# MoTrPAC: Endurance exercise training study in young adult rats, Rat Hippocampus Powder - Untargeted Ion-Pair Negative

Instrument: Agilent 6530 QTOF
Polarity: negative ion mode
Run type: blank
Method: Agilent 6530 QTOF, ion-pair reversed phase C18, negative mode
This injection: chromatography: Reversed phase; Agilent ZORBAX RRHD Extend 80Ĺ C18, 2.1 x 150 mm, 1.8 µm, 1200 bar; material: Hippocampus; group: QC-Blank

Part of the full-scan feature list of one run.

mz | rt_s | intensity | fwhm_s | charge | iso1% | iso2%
503.207 | 901 | 7.0e2 | 6 | - | - | -
1104.000 | 902 | 1.7e3 | 15 | - | - | -
844.517 | 902 | 1.6e3 | 6 | - | - | -
1185.633 | 902 | 1.5e3 | 6 | - | - | -
421.204 | 902 | 1.4e3 | 12 | - | - | -
748.302 | 902 | 1.4e3 | 7 | - | - | -
1028.489 | 902 | 9.6e2 | 5 | - | - | -
850.067 | 902 | 9.4e2 | 4 | - | - | -
830.503 | 902 | 9.2e2 | 8 | - | - | -
506.181 | 902 | 8.8e2 | 7 | - | - | -
457.238 | 902 | 8.4e2 | 5 | - | - | -
598.970 | 902 | 8.0e2 | 22 | - | - | -
935.047 | 902 | 7.8e2 | 8 | - | - | -
833.279 | 902 | 7.3e2 | 7 | - | - | -
559.293 | 902 | 7.2e2 | 12 | - | - | -
593.020 | 902 | 7.0e2 | 23 | - | - | -
865.588 | 902 | 6.7e2 | 28 | - | - | -
337.206 | 903 | 2.0e3 | 7 | - | - | -
745.326 | 903 | 1.3e3 | 8 | - | - | -
943.511 | 903 | 1.1e3 | 7 | 1 | 73 | -
399.323 | 903 | 1.1e3 | 58 | - | - | -
568.351 | 903 | 1.0e3 | 22 | - | - | -
915.476 | 903 | 9.4e2 | 5 | - | - | -
559.958 | 903 | 9.0e2 | 19 | - | - | -
100.934 | 903 | 8.6e2 | 23 | - | - | -
731.212 | 903 | 8.6e2 | 7 | - | - | -
1165.926 | 903 | 7.5e2 | 25 | - | - | -
1019.021 | 904 | 1.8e3 | 14 | - | - | -
695.311 | 904 | 1.7e3 | 6 | - | - | -
1188.978 | 904 | 1.6e3 | 12 | - | - | -
698.287 | 904 | 1.3e3 | 6 | - | - | -
433.238 | 904 | 8.8e2 | 5 | - | - | -
630.517 | 904 | 7.6e2 | 11 | - | - | -
305.023 | 904 | 7.6e2 | 11 | - | - | -
1160.959 | 904 | 7.0e2 | 8 | - | - | -
641.957 | 904 | 6.7e2 | 16 | - | - | -
605.403 | 905 | 1.2e3 | 10 | - | - | -
568.316 | 905 | 1.2e3 | 39 | - | - | -
307.196 | 905 | 1.1e3 | 7 | - | - | -
542.299 | 905 | 1.1e3 | 10 | - | - | -
585.458 | 905 | 7.9e2 | 12 | - | - | -
954.043 | 905 | 7.1e2 | 14 | - | - | -
631.335 | 906 | 1.5e3 | 8 | - | - | -
471.263 | 906 | 1.0e3 | 10 | - | - | -
680.973 | 906 | 7.6e2 | 18 | - | - | -
826.018 | 906 | 7.5e2 | 17 | - | - | -
526.293 | 906 | 6.8e2 | 7 | - | - | -
595.995 | 907 | 9.1e2 | 43 | - | - | -
628.364 | 907 | 8.3e2 | 11 | - | - | -
1039.025 | 907 | 7.8e2 | 8 | - | - | -
724.302 | 907 | 6.9e2 | 4 | - | - | -
508.223 | 908 | 9.5e2 | 10 | - | - | -
1062.004 | 908 | 8.3e2 | 8 | - | - | -
475.329 | 909 | 1.6e3 | 31 | - | - | -
457.402 | 909 | 1.2e3 | 5 | - | - | -
998.744 | 909 | 1.2e3 | 12 | - | - | -
834.532 | 909 | 1.1e3 | 7 | - | - | -
367.232 | 909 | 1.0e3 | 13 | - | - | -
542.304 | 909 | 7.4e2 | 19 | - | - | -
644.349 | 909 | 7.1e2 | 16 | - | - | -
1082.719 | 910 | 8.4e2 | 9 | - | - | -
585.354 | 910 | 7.8e2 | 17 | - | - | -
1124.204 | 911 | 9.8e2 | 11 | - | - | -
995.976 | 911 | 8.4e2 | 23 | - | - | -
630.322 | 911 | 7.8e2 | 12 | - | - | -
352.246 | 911 | 7.7e2 | 7 | - | - | -
969.724 | 911 | 6.9e2 | 7 | - | - | -
1080.957 | 911 | 6.6e2 | 20 | - | - | -
425.258 | 912 | 1.4e3 | 5 | - | - | -
346.296 | 912 | 9.4e2 | 5 | - | - | -
669.628 | 912 | 7.5e2 | 18 | - | - | -
811.999 | 912 | 7.3e2 | 13 | - | - | -
868.065 | 913 | 2.0e3 | 12 | - | - | -
760.428 | 913 | 1.8e3 | 5 | - | - | -
692.315 | 913 | 1.4e3 | 7 | - | - | -
862.269 | 913 | 9.5e2 | 7 | - | - | -
1039.233 | 913 | 9.2e2 | 20 | - | - | -
1168.701 | 913 | 8.6e2 | 10 | - | - | -
783.088 | 913 | 7.1e2 | 15 | - | - | -
954.252 | 913 | 7.1e2 | 12 | - | - | -
947.246 | 914 | 1.3e3 | 7 | - | - | -
513.312 | 914 | 9.7e2 | 6 | - | - | -
838.270 | 914 | 9.6e2 | 8 | - | - | -
1093.201 | 914 | 8.5e2 | 6 | - | - | -
687.383 | 914 | 8.3e2 | 6 | - | - | -
1088.977 | 914 | 8.2e2 | 17 | - | - | -
1083.724 | 914 | 8.2e2 | 16 | - | - | -
636.010 | 914 | 8.0e2 | 45 | - | - | -
546.281 | 914 | 7.2e2 | 9 | - | - | -
566.502 | 915 | 1.2e3 | 8 | - | - | -
469.287 | 915 | 1.1e3 | 8 | - | - | -
1032.225 | 915 | 9.3e2 | 7 | - | - | -
637.065 | 915 | 9.1e2 | 21 | - | - | -
599.473 | 915 | 7.8e2 | 8 | - | - | -
689.337 | 915 | 6.5e2 | 8 | - | - | -
148.970 | 916 | 8.3e2 | 12 | - | - | -
526.458 | 916 | 7.8e2 | 16 | - | - | -
990.470 | 916 | 7.5e2 | 14 | - | - | -
494.332 | 917 | 1.6e3 | 12 | - | - | -
452.279 | 917 | 1.5e3 | 7 | - | - | -
